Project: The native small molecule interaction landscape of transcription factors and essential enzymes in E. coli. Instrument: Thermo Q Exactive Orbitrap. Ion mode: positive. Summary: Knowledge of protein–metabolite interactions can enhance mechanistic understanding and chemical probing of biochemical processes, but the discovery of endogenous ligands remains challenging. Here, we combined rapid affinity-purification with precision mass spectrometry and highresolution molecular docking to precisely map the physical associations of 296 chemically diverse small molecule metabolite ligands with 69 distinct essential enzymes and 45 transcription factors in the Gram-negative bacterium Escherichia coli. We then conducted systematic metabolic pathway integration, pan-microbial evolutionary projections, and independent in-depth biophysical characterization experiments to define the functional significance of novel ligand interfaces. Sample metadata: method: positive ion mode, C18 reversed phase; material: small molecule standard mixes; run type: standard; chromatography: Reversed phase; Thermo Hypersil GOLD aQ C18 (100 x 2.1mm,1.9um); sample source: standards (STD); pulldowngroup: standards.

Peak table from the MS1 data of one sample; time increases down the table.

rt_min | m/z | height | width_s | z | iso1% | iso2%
1.38 | 463.139 | 9.2e4 | 4 | - | - | -
1.38 | 205.110 | 6.7e4 | 6 | - | - | -
1.38 | 361.795 | 6.7e4 | 95 | - | - | -
1.38 | 306.869 | 6.2e4 | 138 | - | - | -
1.38 | 418.810 | 3.9e4 | 17 | - | - | -
1.38 | 384.846 | 3.3e4 | 14 | - | - | -
1.38 | 367.822 | 2.8e4 | 6 | - | - | -
1.38 | 348.804 | 2.8e4 | 25 | - | - | -
1.40 | 268.168 | 3.3e5 | 6 | - | - | -
1.40 | 249.160 | 3.1e5 | 5 | - | - | -
1.40 | 190.086 | 2.7e5 | 5 | - | - | -
1.40 | 236.042 | 1.8e5 | 6 | - | - | -
1.40 | 196.920 | 1.2e5 | 72 | - | - | -
1.40 | 170.990 | 9.9e4 | 9 | - | - | -
1.40 | 321.089 | 9.2e4 | 4 | - | - | -
1.40 | 168.925 | 8.7e4 | 75 | - | - | -
1.40 | 162.969 | 6.4e4 | 97 | - | - | -
1.40 | 236.833 | 6.2e4 | 10 | - | - | -
1.40 | 178.086 | 5.9e4 | 5 | - | - | -
1.40 | 379.805 | 5.6e4 | 85 | - | - | -
1.40 | 401.821 | 5.3e4 | 56 | - | - | -
1.40 | 219.949 | 5.2e4 | 8 | - | - | -
1.40 | 184.969 | 4.6e4 | 57 | - | - | -
1.40 | 299.295 | 4.0e4 | 88 | - | - | -
1.40 | 334.877 | 3.8e4 | 101 | - | - | -
1.40 | 300.909 | 3.7e4 | 97 | - | - | -
1.40 | 173.870 | 3.5e4 | 17 | - | - | -
1.40 | 397.882 | 3.1e4 | 6 | - | - | -
1.42 | 232.100 | 2.6e5 | 13 | 1 | 10 | -
1.42 | 162.878 | 1.5e5 | 78 | - | - | -
1.42 | 362.871 | 1.2e5 | 100 | - | - | -
1.42 | 193.032 | 8.6e4 | 6 | - | - | -
1.42 | 227.939 | 7.7e4 | 80 | - | - | -
1.42 | 235.870 | 5.8e4 | 77 | - | - | -
1.42 | 330.793 | 5.6e4 | 58 | - | - | -
1.42 | 402.830 | 5.2e4 | 57 | - | - | -
1.42 | 208.097 | 5.0e4 | 4 | - | - | -
1.42 | 345.874 | 3.8e4 | 9 | - | - | -
1.42 | 199.943 | 3.7e4 | 9 | - | - | -
1.42 | 367.021 | 3.5e4 | 14 | - | - | -
1.42 | 660.308 | 3.4e4 | 122 | - | - | -
1.42 | 230.869 | 3.3e4 | 44 | - | - | -
1.42 | 163.959 | 3.0e4 | 7 | - | - | -
1.42 | 234.911 | 2.9e4 | 8 | - | - | -
1.43 | 305.047 | 2.7e5 | 7 | - | - | -
1.43 | 452.972 | 1.5e5 | 8 | - | - | -
1.43 | 319.039 | 1.3e5 | 7 | - | - | -
1.43 | 559.158 | 1.2e5 | 4 | - | - | -
1.43 | 353.048 | 1.1e5 | 7 | - | - | -
1.43 | 426.798 | 9.2e4 | 62 | - | - | -
1.43 | 275.104 | 8.2e4 | 5 | - | - | -
1.43 | 231.000 | 7.9e4 | 5 | - | - | -
1.43 | 273.022 | 6.7e4 | 7 | - | - | -
1.43 | 310.039 | 6.2e4 | 6 | - | - | -
1.43 | 412.943 | 4.6e4 | 9 | - | - | -
1.43 | 157.791 | 4.4e4 | 5 | - | - | -
1.43 | 319.793 | 2.7e4 | 56 | - | - | -
1.43 | 355.859 | 2.6e4 | 14 | - | - | -
1.45 | 311.038 | 2.4e5 | 7 | - | - | -
1.45 | 322.970 | 1.6e5 | 7 | - | - | -
1.45 | 211.101 | 1.6e5 | 6 | - | - | -
1.45 | 378.972 | 8.3e4 | 17 | - | - | -
1.45 | 479.062 | 8.2e4 | 4 | - | - | -
1.45 | 293.026 | 7.4e4 | 5 | - | - | -
1.45 | 372.877 | 7.2e4 | 5 | - | - | -
1.45 | 489.804 | 5.7e4 | 6 | - | - | -
1.45 | 341.023 | 5.4e4 | 8 | - | - | -
1.45 | 325.052 | 5.4e4 | 20 | - | - | -
1.45 | 414.940 | 5.2e4 | 8 | - | - | -
1.45 | 393.910 | 4.2e4 | 5 | - | - | -
1.45 | 264.171 | 3.1e4 | 4 | - | - | -
1.45 | 344.860 | 3.1e4 | 5 | - | - | -
1.45 | 170.914 | 2.9e4 | 15 | - | - | -
1.47 | 390.887 | 3.2e5 | 7 | 1 | 13 | -
1.47 | 350.941 | 2.1e5 | 7 | - | - | -
1.47 | 159.013 | 2.0e5 | 134 | - | - | -
1.47 | 275.016 | 1.8e5 | 6 | - | - | -
1.47 | 408.897 | 1.8e5 | 7 | - | - | -
1.47 | 364.957 | 1.8e5 | 7 | - | - | -
1.47 | 258.972 | 1.7e5 | 7 | - | - | -
1.47 | 247.021 | 1.6e5 | 7 | - | - | -
1.47 | 290.962 | 1.5e5 | 7 | - | - | -
1.47 | 244.956 | 1.4e5 | 6 | - | - | -
1.47 | 265.032 | 1.3e5 | 7 | - | - | -
1.47 | 290.998 | 1.3e5 | 6 | - | - | -
1.47 | 261.000 | 1.2e5 | 7 | - | - | -
1.47 | 294.993 | 1.1e5 | 6 | - | - | -
1.47 | 304.960 | 9.9e4 | 7 | - | - | -
1.47 | 274.987 | 9.8e4 | 7 | - | - | -
1.47 | 233.006 | 8.8e4 | 7 | - | - | -
1.47 | 246.995 | 8.0e4 | 7 | - | - | -
1.47 | 206.995 | 7.7e4 | 157 | - | - | -
1.47 | 490.812 | 7.5e4 | 7 | - | - | -
1.47 | 304.978 | 6.7e4 | 6 | - | - | -
1.47 | 251.016 | 6.5e4 | 6 | - | - | -
1.47 | 460.851 | 6.4e4 | 7 | - | - | -
1.47 | 378.936 | 6.0e4 | 7 | - | - | -
1.47 | 478.861 | 5.8e4 | 5 | - | - | -
1.47 | 289.990 | 5.6e4 | 6 | - | - | -
1.47 | 407.926 | 5.6e4 | 6 | - | - | -
1.47 | 375.268 | 5.5e4 | 6 | - | - | -
1.47 | 421.905 | 5.5e4 | 5 | - | - | -
1.47 | 308.972 | 5.2e4 | 6 | - | - | -
1.47 | 321.004 | 5.0e4 | 4 | - | - | -
1.47 | 293.009 | 4.5e4 | 4 | - | - | -
1.47 | 422.913 | 4.3e4 | 4 | - | - | -
1.47 | 265.005 | 4.3e4 | 6 | - | - | -
1.47 | 279.011 | 4.1e4 | 5 | - | - | -
1.47 | 308.001 | 3.9e4 | 4 | - | - | -
1.47 | 410.944 | 3.6e4 | 4 | - | - | -
1.47 | 352.874 | 2.8e4 | 36 | - | - | -
1.47 | 313.035 | 2.7e4 | 5 | - | - | -
1.48 | 324.999 | 5.9e4 | 6 | - | - | -
1.48 | 404.903 | 4.3e4 | 5 | - | - | -
1.48 | 265.967 | 2.9e4 | 8 | - | - | -
1.48 | 417.840 | 2.7e4 | 31 | - | - | -
1.50 | 334.981 | 4.3e4 | 17 | - | - | -
1.50 | 334.808 | 3.9e4 | 101 | - | - | -
1.50 | 406.808 | 3.4e4 | 71 | - | - | -
1.50 | 316.856 | 2.7e4 | 57 | - | - | -
1.52 | 422.804 | 1.1e5 | 104 | - | - | -
1.52 | 241.954 | 4.1e4 | 137 | - | - | -
1.52 | 195.896 | 2.5e4 | 14 | - | - | -
1.52 | 444.798 | 2.3e4 | 5 | - | - | -
1.53 | 215.978 | 6.4e4 | 5 | - | - | -
1.53 | 285.983 | 4.9e4 | 6 | - | - | -
1.53 | 305.973 | 3.9e4 | 4 | - | - | -
1.53 | 256.998 | 3.1e4 | 4 | - | - | -
1.53 | 348.804 | 3.0e4 | 53 | - | - | -
1.53 | 263.866 | 2.6e4 | 51 | - | - | -
1.53 | 175.988 | 2.0e4 | 13 | - | - | -
1.55 | 207.969 | 7.4e4 | 9 | - | - | -
1.55 | 239.995 | 5.6e4 | 8 | - | - | -
1.55 | 270.978 | 3.4e4 | 5 | - | - | -
1.55 | 209.985 | 3.3e4 | 4 | - | - | -
1.55 | 256.907 | 2.9e4 | 72 | - | - | -
1.55 | 464.723 | 2.0e4 | 6 | - | - | -
1.55 | 223.980 | 1.9e4 | 5 | - | - | -
1.57 | 186.936 | 3.1e4 | 54 | - | - | -
1.57 | 295.921 | 2.9e4 | 52 | - | - | -
1.57 | 306.920 | 2.3e4 | 34 | - | - | -
1.57 | 176.998 | 1.8e4 | 8 | - | - | -
1.59 | 327.863 | 1.6e5 | 112 | - | - | -
1.59 | 531.799 | 3.7e4 | 13 | - | - | -
1.59 | 347.817 | 3.0e4 | 52 | - | - | -
1.60 | 173.078 | 2.7e4 | 12 | - | - | -
1.60 | 188.925 | 2.3e4 | 12 | - | - | -
1.62 | 502.846 | 4.8e4 | 13 | - | - | -
1.62 | 314.848 | 2.9e4 | 47 | - | - | -
1.62 | 436.820 | 2.0e4 | 6 | - | - | -
1.64 | 216.113 | 6.8e4 | 5 | - | - | -
1.64 | 231.171 | 5.8e4 | 4 | - | - | -
1.64 | 384.846 | 3.2e4 | 56 | - | - | -
1.66 | 217.121 | 2.5e5 | 5 | - | - | -
1.66 | 318.054 | 1.0e5 | 5 | - | - | -
1.66 | 289.048 | 9.9e4 | 5 | - | - | -
1.66 | 416.968 | 8.8e4 | 4 | - | - | -
1.66 | 259.087 | 8.1e4 | 5 | - | - | -
1.66 | 463.984 | 6.9e4 | 5 | - | - | -
1.66 | 243.043 | 6.0e4 | 5 | - | - | -
1.66 | 349.052 | 4.8e4 | 4 | - | - | -
1.66 | 285.095 | 4.3e4 | 20 | - | - | -
1.66 | 441.298 | 3.4e4 | 9 | - | - | -
1.68 | 197.985 | 3.7e5 | 5 | - | - | -
1.68 | 229.975 | 3.4e5 | 4 | - | - | -
1.68 | 211.964 | 2.2e5 | 5 | - | - | -
1.68 | 311.889 | 2.2e5 | 5 | - | - | -
1.68 | 186.034 | 2.1e5 | 5 | - | - | -
1.68 | 167.974 | 2.1e5 | 5 | - | - | -
1.68 | 201.980 | 1.8e5 | 5 | - | - | -
1.68 | 243.973 | 1.7e5 | 5 | - | - | -
1.68 | 289.954 | 1.6e5 | 5 | - | - | -
1.68 | 492.257 | 1.5e5 | 4 | - | - | -
1.68 | 183.969 | 1.2e5 | 5 | - | - | -
1.68 | 389.903 | 1.2e5 | 4 | - | - | -
1.68 | 204.045 | 1.1e5 | 5 | - | - | -
1.68 | 214.988 | 9.0e4 | 5 | - | - | -
1.68 | 317.949 | 8.8e4 | 5 | - | - | -
1.68 | 327.905 | 8.6e4 | 5 | - | - | -
1.68 | 200.014 | 8.1e4 | 5 | - | - | -
1.68 | 303.970 | 7.3e4 | 6 | - | - | -
1.68 | 214.029 | 6.7e4 | 4 | - | - | -
1.68 | 399.863 | 6.4e4 | 5 | - | - | -
1.68 | 349.921 | 6.4e4 | 5 | - | - | -
1.68 | 172.018 | 4.7e4 | 4 | - | - | -
1.68 | 343.915 | 4.1e4 | 4 | - | - | -
1.68 | 193.954 | 3.7e4 | 4 | - | - | -
1.68 | 199.985 | 2.9e4 | 4 | - | - | -
1.69 | 224.899 | 2.9e4 | 16 | - | - | -
1.71 | 264.913 | 4.6e4 | 48 | - | - | -
1.71 | 511.786 | 2.3e4 | 9 | - | - | -
1.73 | 175.123 | 1.4e5 | 5 | - | - | -
1.73 | 158.958 | 2.5e4 | 28 | - | - | -
1.73 | 175.018 | 2.4e4 | 8 | - | - | -
1.73 | 344.861 | 2.4e4 | 15 | - | - | -
1.74 | 233.049 | 2.4e5 | 6 | - | - | -
1.74 | 189.017 | 1.9e5 | 6 | - | - | -
1.74 | 258.902 | 1.7e5 | 137 | - | - | -
1.74 | 523.022 | 1.3e5 | 4 | - | - | -
1.74 | 521.025 | 1.1e5 | 4 | - | - | -
